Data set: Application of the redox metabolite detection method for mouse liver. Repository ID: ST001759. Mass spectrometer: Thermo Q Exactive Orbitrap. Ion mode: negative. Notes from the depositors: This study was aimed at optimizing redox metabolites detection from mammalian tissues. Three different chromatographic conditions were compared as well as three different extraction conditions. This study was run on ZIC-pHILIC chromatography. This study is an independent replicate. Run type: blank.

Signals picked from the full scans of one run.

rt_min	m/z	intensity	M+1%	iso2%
7.27	522.322	1.3e4	-	-
7.27	83.014	1.2e4	-	-
7.27	234.150	1.1e4	-	-
7.30	464.991	1.9e4	-	-
7.30	259.921	1.7e4	-	-
7.30	219.940	1.6e4	-	-
7.30	225.025	1.3e4	-	-
7.30	251.149	1.1e4	-	-
7.30	429.034	1.1e4	-	-
7.32	398.874	1.5e4	-	-
7.32	137.941	1.4e4	-	-
7.32	225.150	1.4e4	-	-
7.32	256.891	1.4e4	-	-
7.32	180.990	1.2e4	-	-
7.32	123.020	1.2e4	-	-
7.35	130.095	1.6e4	-	-
7.35	456.835	1.3e4	-	-
7.37	165.997	2.2e4	-	-
7.37	107.934	1.9e4	-	-
7.37	267.144	1.5e4	-	-
7.37	163.004	1.4e4	-	-
7.37	89.043	1.3e4	-	-
7.37	94.030	1.3e4	-	-
7.37	101.981	1.3e4	-	-
7.37	460.848	1.3e4	-	-
7.37	406.903	1.2e4	-	-
7.37	197.082	1.1e4	-	-
7.40	139.077	2.3e4	-	-
7.40	192.103	1.7e4	-	-
7.40	97.030	1.7e4	-	-
7.40	86.025	1.3e4	-	-
7.40	156.952	1.3e4	-	-
7.42	197.958	2.2e4	-	-
7.42	130.051	1.9e4	-	-
7.42	221.118	1.8e4	-	-
7.42	377.983	1.6e4	-	-
7.42	336.869	1.5e4	-	-
7.42	197.118	1.1e4	-	-
7.45	234.933	2.2e4	-	-
7.45	431.031	1.6e4	-	-
7.45	315.058	1.2e4	-	-
7.47	321.896	1.9e4	-	-
7.47	123.045	1.7e4	-	-
7.47	213.077	1.5e4	-	-
7.47	167.108	1.5e4	-	-
7.47	78.967	1.3e4	-	-
7.47	180.990	1.2e4	-	-
7.47	433.027	1.2e4	-	-
7.50	359.892	1.3e4	-	-
7.50	119.035	1.2e4	-	-
7.52	252.073	1.3e4	-	-
7.52	251.165	1.7e4	-	-
7.52	291.895	1.4e4	-	-
7.52	108.046	1.4e4	-	-
7.52	180.034	1.3e4	-	-
7.55	155.947	2.3e4	-	-
7.55	440.861	2.3e4	-	-
7.55	376.862	1.7e4	-	-
7.55	77.970	1.7e4	-	-
7.55	321.896	1.6e4	-	-
7.55	233.924	1.5e4	-	-
7.55	522.323	1.4e4	-	-
7.55	418.867	1.3e4	-	-
7.55	275.935	1.3e4	-	-
7.57	94.984	1.9e4	-	-
7.57	94.030	1.7e4	-	-
7.57	259.921	1.5e4	-	-
7.57	163.040	1.5e4	-	-
7.57	90.028	1.3e4	-	-
7.57	310.902	1.1e4	-	-
7.57	227.165	1.1e4	-	-
7.60	114.020	2.4e4	-	-
7.60	173.118	2.2e4	-	-
7.60	212.075	2.1e4	-	-
7.60	197.155	1.9e4	-	-
7.60	125.900	1.7e4	-	-
7.60	151.051	1.5e4	-	-
7.60	123.009	1.5e4	-	-
7.60	240.059	1.4e4	-	-
7.60	313.175	1.3e4	-	-
7.60	113.036	1.3e4	-	-
7.60	247.171	1.2e4	-	-
7.62	149.061	2.0e4	-	-
7.62	166.044	1.7e4	-	-
7.62	123.020	1.3e4	-	-
7.62	466.989	1.1e4	-	-
7.65	170.082	1.9e4	-	-
7.65	183.139	1.7e4	-	-
7.65	221.118	1.6e4	-	-
7.65	290.029	1.6e4	-	-
7.65	224.028	1.5e4	-	-
7.65	313.079	1.4e4	-	-
7.65	295.228	1.3e4	-	-
7.65	83.050	1.3e4	-	-
7.67	140.035	1.9e4	-	-
7.67	188.093	1.5e4	-	-
7.67	166.051	1.5e4	-	-
7.67	267.144	1.2e4	-	-
7.70	164.955	2.5e4	-	-
7.70	182.010	1.9e4	-	-
7.70	145.087	1.8e4	-	-
7.70	83.014	1.4e4	-	-
7.70	359.892	1.3e4	-	-
7.72	312.011	2.3e4	-	-
7.72	223.134	2.2e4	-	-
7.72	97.030	2.0e4	-	-
7.72	112.999	1.9e4	-	-
7.72	420.855	1.9e4	-	-
7.72	355.188	1.6e4	-	-
7.72	206.163	1.5e4	-	-
7.72	348.883	1.4e4	-	-
7.72	213.150	1.4e4	-	-
7.72	126.020	1.4e4	-	-
7.72	278.881	1.3e4	-	-
7.72	380.863	1.2e4	-	-
7.72	454.318	1.2e4	-	-
7.72	236.096	1.2e4	-	-
7.72	356.862	1.1e4	-	-
7.75	197.958	2.0e4	-	-
7.75	116.072	1.9e4	-	-
7.75	116.035	1.9e4	-	-
7.75	219.940	1.8e4	-	-
7.75	291.160	1.5e4	-	-
7.75	368.872	1.4e4	-	-
7.75	84.991	1.2e4	-	-
7.75	127.051	1.2e4	-	-
7.77	168.013	1.7e4	-	-
7.77	250.948	1.7e4	-	-
7.77	109.030	1.2e4	-	-
7.80	165.997	2.3e4	-	-
7.80	136.975	2.1e4	-	-
7.80	173.118	2.1e4	-	-
7.80	139.015	1.7e4	-	-
7.80	224.028	1.6e4	-	-
7.80	225.150	1.5e4	-	-
7.80	186.115	1.5e4	-	-
7.80	500.815	1.4e4	-	-
7.80	241.181	1.4e4	-	-
7.80	299.914	1.3e4	-	-
7.80	168.050	1.2e4	-	-
7.82	154.015	2.5e4	-	-
7.82	456.835	1.6e4	-	-
7.82	142.051	1.5e4	-	-
7.82	150.938	1.5e4	-	-
7.82	130.051	1.4e4	-	-
7.82	526.820	1.2e4	-	-
7.85	94.984	2.0e4	-	-
7.85	410.825	2.0e4	-	-
7.85	149.995	1.7e4	-	-
7.85	466.988	1.1e4	-	-
7.88	247.170	1.5e4	-	-
7.88	148.962	1.4e4	-	-
7.88	362.855	1.4e4	-	-
7.89	313.079	1.3e4	-	-
7.90	163.077	2.1e4	-	-
7.90	372.067	1.6e4	-	-
7.90	130.096	1.6e4	-	-
7.90	156.952	1.5e4	-	-
7.90	75.045	1.3e4	-	-
7.90	248.927	1.2e4	-	-
7.93	112.999	1.8e4	-	-
7.93	292.891	1.7e4	-	-
7.93	224.028	1.5e4	-	-
7.93	191.108	1.4e4	-	-
7.93	309.280	1.3e4	-	-
7.93	314.887	1.2e4	-	-
7.93	450.818	1.1e4	-	-
7.95	221.118	2.2e4	-	-
7.95	227.129	1.9e4	-	-
7.95	235.134	1.8e4	-	-
7.95	238.128	1.7e4	-	-
7.95	292.192	1.7e4	-	-
7.95	225.150	1.6e4	-	-
7.95	167.058	1.5e4	-	-
7.95	239.129	1.3e4	-	-
7.95	234.150	1.2e4	-	-
7.98	134.865	2.3e4	-	-
7.98	80.012	1.9e4	-	-
7.98	85.004	1.5e4	-	-
7.98	175.025	1.2e4	-	-
7.98	229.935	1.1e4	-	-
7.98	90.028	1.1e4	-	-
8.00	208.935	2.5e4	-	-
8.00	116.929	2.4e4	-	-
8.00	108.046	1.6e4	-	-
8.00	267.144	1.6e4	-	-
8.00	331.000	1.2e4	-	-
8.03	335.051	1.3e4	-	-
8.03	163.004	1.2e4	-	-
8.05	201.113	2.2e4	-	-
8.05	233.191	2.2e4	-	-
8.05	125.900	2.2e4	-	-
8.05	94.977	1.9e4	-	-
8.05	250.152	1.2e4	-	-
8.08	296.883	2.0e4	-	-
8.08	163.040	1.9e4	-	-
8.08	380.863	1.7e4	-	-
8.08	158.976	1.7e4	-	-
8.08	368.871	1.6e4	-	-
8.08	108.022	1.5e4	-	-
